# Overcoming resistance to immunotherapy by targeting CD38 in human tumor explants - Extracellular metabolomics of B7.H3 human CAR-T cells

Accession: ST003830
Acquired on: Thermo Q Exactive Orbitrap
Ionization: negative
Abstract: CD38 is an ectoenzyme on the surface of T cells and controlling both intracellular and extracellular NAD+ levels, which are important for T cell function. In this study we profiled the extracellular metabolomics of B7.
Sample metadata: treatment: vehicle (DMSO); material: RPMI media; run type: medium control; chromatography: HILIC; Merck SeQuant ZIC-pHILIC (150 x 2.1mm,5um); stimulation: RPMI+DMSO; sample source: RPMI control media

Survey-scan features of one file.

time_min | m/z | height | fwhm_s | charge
10.38 | 390.981 | 1.3e6 | 30 | 1
10.38 | 347.042 | 6.3e5 | 15 | 1
10.38 | 228.051 | 5.5e5 | 18 | -
10.38 | 339.056 | 4.6e5 | 15 | -
10.38 | 389.985 | 3.6e5 | 24 | -
10.40 | 340.124 | 3.7e5 | 10 | -
10.42 | 365.053 | 5.3e5 | 22 | -
10.42 | 258.038 | 3.4e5 | 9 | -
10.43 | 363.037 | 7.5e5 | 21 | -
10.43 | 281.027 | 5.6e5 | 14 | -
10.43 | 381.048 | 4.9e5 | 20 | -
10.43 | 468.958 | 4.1e5 | 23 | 1
10.43 | 250.986 | 3.8e5 | 16 | -
10.43 | 486.023 | 2.6e5 | 13 | -
10.45 | 217.016 | 1.2e6 | 17 | -
10.45 | 361.038 | 6.2e5 | 15 | 1
10.45 | 505.030 | 5.7e5 | 10 | -
10.45 | 213.001 | 4.4e5 | 17 | -
10.45 | 116.983 | 3.6e5 | 20 | -
10.45 | 251.017 | 3.2e5 | 14 | -
10.45 | 446.074 | 3.2e5 | 13 | -
10.45 | 157.014 | 2.8e5 | 21 | -
10.45 | 619.038 | 2.6e5 | 8 | -
10.47 | 130.022 | 2.3e6 | 10 | -
10.47 | 152.980 | 1.5e6 | 16 | -
10.47 | 423.039 | 1.5e6 | 14 | -
10.47 | 487.019 | 1.1e6 | 15 | 1
10.47 | 405.028 | 1.0e6 | 14 | -
10.47 | 293.996 | 4.9e5 | 17 | -
10.47 | 559.059 | 3.6e5 | 12 | -
10.49 | 441.049 | 7.8e5 | 13 | 1
10.49 | 343.028 | 7.3e5 | 14 | -
10.49 | 129.023 | 2.6e5 | 16 | -
10.51 | 454.088 | 2.3e6 | 10 | -
10.51 | 130.998 | 7.5e5 | 17 | -
10.51 | 131.023 | 4.3e5 | 16 | -
10.51 | 216.019 | 4.0e5 | 12 | -
10.53 | 294.993 | 2.2e6 | 18 | 1
10.53 | 425.002 | 1.5e6 | 13 | 1
10.53 | 95.980 | 1.3e6 | 96 | -
10.53 | 245.030 | 1.2e6 | 14 | 1
10.53 | 502.979 | 5.8e5 | 12 | 1
10.53 | 88.012 | 5.5e5 | 20 | -
10.55 | 83.014 | 1.8e6 | 21 | -
10.55 | 76.970 | 1.5e6 | 99 | -
10.55 | 336.104 | 1.1e6 | 20 | -
10.55 | 471.035 | 7.1e5 | 7 | -
10.55 | 313.003 | 6.8e5 | 22 | -
10.55 | 147.023 | 4.0e5 | 14 | -
10.55 | 475.007 | 3.4e5 | 7 | -
10.57 | 501.022 | 1.7e6 | 6 | -
10.57 | 453.025 | 1.2e6 | 7 | -
10.57 | 443.013 | 9.0e5 | 12 | -
10.57 | 387.053 | 8.1e5 | 8 | 1
10.57 | 431.043 | 7.2e5 | 8 | -
10.57 | 276.972 | 5.6e5 | 8 | -
10.57 | 523.004 | 5.3e5 | 3 | -
10.57 | 74.007 | 5.2e5 | 8 | -
10.57 | 341.072 | 5.0e5 | 38 | -
10.57 | 369.042 | 4.7e5 | 6 | -
10.57 | 342.990 | 4.2e5 | 6 | -
10.57 | 129.024 | 3.8e5 | 15 | -
10.57 | 413.032 | 3.5e5 | 7 | -
10.57 | 233.077 | 2.9e5 | 7 | -
10.57 | 449.053 | 2.6e5 | 7 | -
10.57 | 129.015 | 2.6e5 | 9 | -
10.59 | 117.996 | 4.5e5 | 9 | -
10.59 | 479.039 | 4.5e5 | 6 | -
10.59 | 294.082 | 4.3e5 | 12 | -
10.59 | 439.029 | 4.3e5 | 6 | -
10.59 | 258.061 | 3.1e5 | 10 | -
10.59 | 153.980 | 2.9e5 | 13 | -
10.59 | 399.041 | 2.8e5 | 12 | -
10.59 | 243.007 | 2.6e5 | 7 | -
10.61 | 358.975 | 1.7e6 | 6 | -
10.61 | 242.030 | 6.2e5 | 9 | -
10.61 | 265.056 | 4.5e5 | 12 | -
10.61 | 248.978 | 2.7e5 | 6 | -
10.63 | 406.031 | 1.6e6 | 6 | -
10.63 | 240.015 | 1.1e6 | 12 | -
10.63 | 424.041 | 8.9e5 | 6 | -
10.63 | 379.032 | 8.5e5 | 7 | -
10.63 | 330.952 | 5.7e5 | 7 | -
10.63 | 397.043 | 5.1e5 | 5 | -
10.63 | 456.952 | 4.9e5 | 6 | -
10.63 | 366.974 | 3.3e5 | 6 | -
10.63 | 249.025 | 2.8e5 | 13 | -
10.65 | 434.970 | 5.4e5 | 6 | -
10.65 | 423.022 | 3.8e5 | 5 | -
10.67 | 394.959 | 1.7e6 | 7 | -
10.67 | 314.992 | 5.8e5 | 10 | -
10.67 | 393.963 | 5.3e5 | 5 | -
10.67 | 245.006 | 4.4e5 | 10 | -
10.68 | 296.982 | 1.7e6 | 8 | -
10.68 | 295.985 | 5.1e5 | 6 | -
10.68 | 304.991 | 4.5e5 | 9 | -
10.68 | 175.984 | 4.3e5 | 19 | -
10.68 | 136.949 | 2.7e5 | 20 | -
10.70 | 194.936 | 1.9e6 | 8 | -
10.70 | 176.944 | 1.7e6 | 12 | -
10.70 | 194.872 | 3.9e5 | 9 | -
10.70 | 139.980 | 3.2e5 | 14 | -
10.70 | 78.961 | 3.1e5 | 14 | -
10.70 | 122.966 | 3.0e5 | 13 | -
10.70 | 274.140 | 2.6e5 | 8 | -
10.72 | 198.917 | 1.7e6 | 16 | -
10.72 | 586.854 | 1.6e6 | 9 | -
10.72 | 276.885 | 5.8e5 | 7 | -
10.72 | 436.827 | 5.6e5 | 19 | -
10.72 | 782.810 | 4.3e5 | 6 | -
10.72 | 237.902 | 4.1e5 | 9 | -
10.72 | 495.866 | 3.8e5 | 14 | -
10.72 | 401.069 | 3.7e5 | 10 | -
10.72 | 280.909 | 3.5e5 | 21 | -
10.72 | 706.815 | 3.2e5 | 12 | -
10.72 | 426.818 | 3.1e5 | 10 | -
10.74 | 488.876 | 2.6e6 | 9 | -
10.74 | 496.862 | 1.2e6 | 15 | -
10.74 | 684.833 | 9.8e5 | 8 | -
10.74 | 412.869 | 8.2e5 | 9 | -
10.74 | 458.852 | 6.5e5 | 19 | -
10.74 | 175.946 | 6.5e5 | 13 | -
10.74 | 232.902 | 6.3e5 | 16 | -
10.74 | 202.932 | 6.0e5 | 13 | -
10.74 | 256.909 | 5.1e5 | 13 | -
10.74 | 432.856 | 4.7e5 | 13 | -
10.74 | 312.093 | 4.0e5 | 9 | -
10.74 | 298.858 | 3.5e5 | 9 | -
10.74 | 220.942 | 3.0e5 | 10 | -
10.74 | 200.943 | 3.0e5 | 29 | -
10.76 | 316.868 | 1.5e6 | 10 | -
10.76 | 510.859 | 1.3e6 | 15 | -
10.76 | 394.846 | 1.1e6 | 10 | -
10.76 | 397.889 | 1.1e6 | 14 | -
10.76 | 140.976 | 9.8e5 | 14 | -
10.76 | 474.812 | 9.4e5 | 9 | -
10.76 | 732.723 | 8.4e5 | 9 | -
10.76 | 634.746 | 7.4e5 | 7 | -
10.76 | 255.912 | 7.2e5 | 10 | -
10.76 | 652.757 | 7.2e5 | 13 | -
10.76 | 300.908 | 5.5e5 | 10 | -
10.76 | 618.786 | 5.3e5 | 10 | -
10.76 | 360.876 | 5.1e5 | 9 | -
10.76 | 554.779 | 4.7e5 | 10 | -
10.76 | 80.963 | 4.2e5 | 12 | -
10.76 | 572.789 | 2.9e5 | 7 | -
10.76 | 716.763 | 2.9e5 | 12 | -
10.76 | 238.899 | 2.7e5 | 8 | -
10.76 | 138.019 | 2.7e5 | 18 | -
10.76 | 94.982 | 2.6e5 | 8 | -
10.78 | 132.946 | 1.7e6 | 12 | -
10.78 | 146.046 | 9.0e5 | 19 | -
10.78 | 96.995 | 8.2e5 | 9 | -
10.78 | 428.856 | 7.1e5 | 16 | -
10.78 | 538.818 | 5.5e5 | 15 | -
10.78 | 96.958 | 3.9e5 | 13 | -
10.78 | 176.998 | 3.4e5 | 10 | -
10.78 | 325.874 | 2.7e5 | 9 | -
10.80 | 610.801 | 2.4e6 | 15 | -
10.80 | 314.880 | 1.6e6 | 12 | -
10.80 | 103.003 | 8.8e5 | 13 | -
10.80 | 330.879 | 7.5e5 | 13 | -
10.80 | 110.024 | 7.1e5 | 30 | -
10.80 | 134.943 | 6.7e5 | 12 | -
10.80 | 608.835 | 5.6e5 | 14 | -
10.80 | 296.869 | 5.5e5 | 10 | -
10.80 | 177.940 | 5.0e5 | 10 | -
10.80 | 96.975 | 4.8e5 | 10 | -
10.80 | 126.019 | 4.3e5 | 12 | -
10.80 | 156.936 | 4.0e5 | 10 | -
10.80 | 96.009 | 2.9e5 | 15 | -
10.80 | 296.894 | 2.7e5 | 12 | -
10.82 | 172.025 | 1.7e6 | 13 | -
10.82 | 86.025 | 1.2e6 | 13 | -
10.82 | 234.913 | 9.6e5 | 9 | -
10.82 | 175.025 | 7.3e5 | 19 | -
10.82 | 333.059 | 4.7e5 | 10 | -
10.82 | 142.014 | 4.6e5 | 13 | -
10.82 | 308.057 | 3.7e5 | 13 | -
10.82 | 140.035 | 3.0e5 | 56 | -
10.84 | 136.962 | 5.5e5 | 22 | -
10.84 | 526.832 | 2.7e5 | 15 | -
10.84 | 226.035 | 2.7e5 | 12 | -
10.86 | 274.980 | 8.7e5 | 12 | -
10.86 | 118.951 | 8.1e5 | 27 | -
10.86 | 131.046 | 7.0e5 | 30 | -
10.86 | 114.019 | 4.0e5 | 32 | -
10.88 | 135.945 | 1.5e6 | 15 | -
10.88 | 337.088 | 9.9e5 | 20 | -
10.88 | 534.803 | 7.1e5 | 17 | -
10.88 | 137.940 | 5.7e5 | 21 | -
10.88 | 236.041 | 5.5e5 | 12 | -
10.88 | 380.943 | 4.5e5 | 8 | -
10.88 | 630.819 | 3.1e5 | 8 | -
10.88 | 632.783 | 3.0e5 | 8 | -
10.90 | 282.966 | 2.6e6 | 9 | -
10.90 | 319.011 | 2.5e6 | 7 | 1
10.90 | 395.027 | 2.4e6 | 8 | 1
10.90 | 291.083 | 1.6e6 | 12 | 1
10.90 | 363.001 | 1.5e6 | 8 | -
10.90 | 275.021 | 1.3e6 | 7 | -
10.90 | 351.037 | 1.1e6 | 7 | -
10.90 | 349.021 | 1.1e6 | 8 | -
10.90 | 141.019 | 8.6e5 | 18 | -
10.90 | 238.976 | 7.6e5 | 8 | -
10.90 | 429.024 | 7.1e5 | 8 | -
10.90 | 215.032 | 6.8e5 | 13 | -
10.90 | 394.031 | 6.3e5 | 8 | -
10.90 | 281.970 | 6.2e5 | 9 | -
10.90 | 206.030 | 6.1e5 | 13 | -
10.90 | 159.030 | 5.8e5 | 21 | -
10.90 | 318.015 | 5.4e5 | 7 | -
10.90 | 221.060 | 5.4e5 | 10 | -
10.90 | 362.005 | 4.0e5 | 6 | -
10.90 | 332.030 | 3.5e5 | 6 | -
10.90 | 305.032 | 3.4e5 | 6 | -
10.90 | 350.041 | 3.1e5 | 7 | -
10.90 | 365.017 | 3.0e5 | 8 | -
10.90 | 358.886 | 2.6e5 | 20 | -
10.92 | 333.027 | 1.1e6 | 9 | -
10.92 | 376.020 | 7.3e5 | 9 | -
10.92 | 162.049 | 6.5e5 | 22 | -
10.92 | 205.052 | 5.2e5 | 12 | -
10.92 | 312.977 | 4.5e5 | 14 | -
10.92 | 189.004 | 4.4e5 | 12 | -
10.92 | 532.840 | 3.8e5 | 17 | -
10.92 | 170.046 | 3.4e5 | 13 | -
10.92 | 151.051 | 2.9e5 | 13 | -
10.92 | 226.002 | 2.7e5 | 8 | -
10.92 | 396.903 | 2.6e5 | 12 | -
10.92 | 221.012 | 2.6e5 | 10 | -
10.94 | 443.034 | 1.5e6 | 10 | 1
10.94 | 243.062 | 1.4e6 | 10 | 1
10.94 | 200.986 | 1.0e6 | 10 | -
10.94 | 285.018 | 8.2e5 | 10 | -
10.94 | 170.993 | 7.2e5 | 13 | -
10.94 | 201.038 | 4.7e5 | 9 | -
10.94 | 434.864 | 3.3e5 | 21 | -
10.94 | 451.020 | 3.2e5 | 5 | -
10.96 | 364.056 | 2.1e6 | 7 | -
10.96 | 196.894 | 1.5e6 | 12 | -
10.96 | 279.072 | 1.2e6 | 14 | 1
10.96 | 321.063 | 1.0e6 | 8 | 1
10.96 | 299.014 | 8.6e5 | 10 | -
10.96 | 379.068 | 8.2e5 | 8 | -
10.96 | 397.079 | 6.9e5 | 8 | -
10.96 | 213.051 | 4.3e5 | 9 | -
10.96 | 283.029 | 3.6e5 | 13 | -
10.96 | 293.068 | 3.5e5 | 6 | -
10.96 | 316.954 | 3.4e5 | 10 | -
10.96 | 531.054 | 3.2e5 | 7 | -
10.96 | 511.110 | 3.0e5 | 7 | -
10.96 | 302.051 | 2.9e5 | 21 | -
10.96 | 187.024 | 2.7e5 | 13 | -
10.97 | 140.983 | 1.0e6 | 12 | -
10.97 | 142.998 | 6.7e5 | 12 | -
10.97 | 316.937 | 6.1e5 | 10 | -
10.97 | 193.035 | 6.0e5 | 22 | -
10.97 | 360.944 | 4.4e5 | 9 | -
10.97 | 461.057 | 3.3e5 | 12 | -
10.97 | 378.886 | 2.8e5 | 22 | -
10.97 | 124.988 | 2.7e5 | 12 | -
10.97 | 257.041 | 2.6e5 | 10 | -
10.97 | 293.051 | 2.6e5 | 15 | -
10.97 | 259.045 | 2.6e5 | 17 | -
10.99 | 261.007 | 1.9e6 | 9 | 1
10.99 | 321.046 | 3.4e5 | 20 | -
10.99 | 330.952 | 3.1e5 | 10 | -
10.99 | 727.066 | 2.8e5 | 9 | -
11.01 | 469.203 | 6.6e5 | 15 | -
11.01 | 218.030 | 6.3e5 | 14 | -
11.01 | 335.073 | 4.3e5 | 12 | -
11.01 | 351.104 | 4.3e5 | 12 | -
11.01 | 230.996 | 3.2e5 | 13 | -
11.01 | 749.050 | 2.9e5 | 13 | -
11.01 | 213.040 | 2.7e5 | 9 | -
11.03 | 531.110 | 2.3e6 | 10 | 1
11.03 | 362.084 | 2.0e6 | 30 | -
11.03 | 245.030 | 1.3e6 | 10 | 1
11.03 | 629.089 | 1.2e6 | 10 | 1
11.03 | 185.009 | 9.2e5 | 10 | -
11.03 | 651.071 | 6.1e5 | 8 | -
11.03 | 252.924 | 5.8e5 | 29 | -
11.03 | 257.030 | 5.1e5 | 10 | -
11.03 | 371.025 | 4.5e5 | 9 | -
11.03 | 186.004 | 2.8e5 | 8 | -
11.03 | 266.087 | 2.8e5 | 10 | -
11.03 | 312.891 | 2.7e5 | 9 | -
11.03 | 367.051 | 2.6e5 | 7 | -
11.05 | 395.063 | 1.6e6 | 10 | 1
11.05 | 319.030 | 1.5e6 | 9 | 1
11.05 | 305.062 | 7.2e5 | 9 | -
11.05 | 146.993 | 6.0e5 | 8 | -
11.05 | 553.093 | 4.3e5 | 10 | -
11.05 | 394.067 | 4.3e5 | 10 | -
11.05 | 335.136 | 3.2e5 | 13 | -
11.05 | 307.030 | 2.8e5 | 10 | -
11.05 | 249.061 | 2.7e5 | 12 | -
11.07 | 149.009 | 6.7e5 | 9 | -
11.07 | 455.115 | 6.6e5 | 12 | -
11.07 | 201.004 | 6.5e5 | 15 | -
11.07 | 247.045 | 4.8e5 | 9 | -
11.07 | 769.301 | 3.6e5 | 9 | -
11.07 | 380.063 | 3.1e5 | 10 | -
11.07 | 867.279 | 2.8e5 | 7 | -
11.07 | 261.025 | 2.7e5 | 25 | -
11.09 | 131.082 | 2.5e6 | 13 | 1
11.09 | 143.035 | 1.7e6 | 77 | -
11.09 | 425.038 | 1.3e6 | 6 | 1
11.09 | 477.068 | 1.1e6 | 10 | 1
11.09 | 267.107 | 7.7e5 | 12 | -
11.09 | 671.322 | 6.2e5 | 9 | 1
11.09 | 406.031 | 5.9e5 | 20 | -
11.09 | 439.130 | 4.5e5 | 13 | -
11.09 | 476.072 | 4.3e5 | 10 | -
11.09 | 275.040 | 4.1e5 | 22 | -
11.09 | 371.134 | 3.8e5 | 13 | -
11.09 | 424.041 | 3.7e5 | 3 | -
11.09 | 275.135 | 3.1e5 | 10 | -
11.11 | 407.027 | 2.3e6 | 20 | 1
11.11 | 217.035 | 9.2e5 | 10 | -
11.11 | 88.988 | 6.0e5 | 30 | -
11.11 | 381.048 | 3.1e5 | 8 | -
11.13 | 135.024 | 1.2e6 | 8 | -
11.15 | 135.022 | 4.9e5 | 7 | -
11.15 | 105.757 | 3.8e5 | 5 | -
11.15 | 317.146 | 2.6e5 | 14 | -
11.17 | 543.178 | 2.6e6 | 8 | 1
11.17 | 641.157 | 1.2e6 | 10 | 1
11.17 | 328.937 | 1.1e6 | 24 | -
11.17 | 392.015 | 1.1e6 | 15 | -
11.17 | 663.139 | 5.1e5 | 12 | -
11.17 | 72.993 | 3.4e5 | 10 | -
11.17 | 135.040 | 3.3e5 | 14 | -
11.17 | 565.161 | 3.2e5 | 12 | -
11.17 | 308.154 | 3.0e5 | 13 | -
11.17 | 423.077 | 2.9e5 | 10 | -
11.19 | 422.998 | 1.5e6 | 13 | -
11.19 | 145.098 | 9.8e5 | 14 | -
11.19 | 422.984 | 6.4e5 | 14 | -
11.19 | 306.051 | 4.0e5 | 14 | -
11.20 | 117.019 | 1.3e6 | 8 | -
11.20 | 96.977 | 6.3e5 | 80 | -
11.22 | 379.032 | 2.0e6 | 15 | 1
11.22 | 228.996 | 1.6e6 | 24 | -
11.22 | 307.047 | 1.5e6 | 12 | 1
11.22 | 456.992 | 1.3e6 | 14 | 1
11.22 | 326.973 | 1.1e6 | 17 | -
11.22 | 157.011 | 1.0e6 | 18 | -
11.22 | 350.041 | 6.1e5 | 18 | -
11.22 | 217.119 | 5.2e5 | 12 | -
11.22 | 152.986 | 3.8e5 | 12 | -
11.22 | 161.026 | 3.6e5 | 15 | -
11.22 | 422.789 | 2.7e5 | 9 | 3
11.24 | 135.034 | 1.4e6 | 23 | -
11.24 | 279.052 | 1.4e6 | 13 | -
11.24 | 437.018 | 1.4e6 | 13 | 1
11.24 | 469.063 | 6.5e5 | 15 | -
11.24 | 378.036 | 6.0e5 | 15 | -
11.24 | 108.045 | 4.7e5 | 62 | -
11.24 | 459.000 | 4.4e5 | 14 | -
11.24 | 208.046 | 3.6e5 | 7 | -
11.24 | 554.080 | 2.9e5 | 14 | -
11.24 | 773.186 | 2.8e5 | 10 | -
11.24 | 135.014 | 2.8e5 | 9 | -
11.26 | 310.988 | 2.2e6 | 28 | 1
11.26 | 306.939 | 5.3e5 | 21 | -
11.26 | 134.989 | 3.7e5 | 8 | -
11.26 | 278.056 | 3.5e5 | 9 | -
11.26 | 135.038 | 3.3e5 | 30 | -
11.28 | 135.073 | 2.9e5 | 20 | -
11.28 | 88.004 | 2.7e5 | 87 | -
11.30 | 130.087 | 1.5e6 | 48 | -
11.30 | 156.030 | 1.4e6 | 15 | 1
11.30 | 135.025 | 1.1e6 | 9 | -
11.30 | 117.019 | 1.1e6 | 7 | -
11.30 | 176.020 | 4.0e5 | 10 | -
11.30 | 163.113 | 3.7e5 | 416 | -
11.30 | 123.902 | 2.9e5 | 56 | -
11.32 | 338.072 | 1.0e6 | 17 | -
11.32 | 363.068 | 8.5e5 | 14 | 1
11.32 | 273.025 | 7.3e5 | 24 | -
11.32 | 346.947 | 7.1e5 | 29 | -
11.32 | 201.135 | 6.4e5 | 16 | -
11.32 | 392.027 | 5.8e5 | 8 | 1
11.32 | 231.109 | 5.7e5 | 13 | -
11.32 | 291.083 | 5.3e5 | 15 | -
11.32 | 309.991 | 5.3e5 | 28 | -
11.32 | 417.063 | 2.7e5 | 14 | -
11.34 | 220.976 | 4.0e5 | 14 | -
11.36 | 178.051 | 1.5e6 | 14 | -
11.36 | 390.954 | 8.4e5 | 25 | -
11.36 | 313.020 | 3.3e5 | 10 | -
11.36 | 221.030 | 3.0e5 | 23 | -
11.38 | 335.073 | 3.4e5 | 13 | -
11.38 | 136.040 | 3.3e5 | 28 | -
11.40 | 388.965 | 1.4e6 | 21 | 1
11.40 | 239.003 | 1.1e6 | 35 | -
11.40 | 387.969 | 3.8e5 | 23 | -
11.40 | 348.955 | 3.5e5 | 33 | -
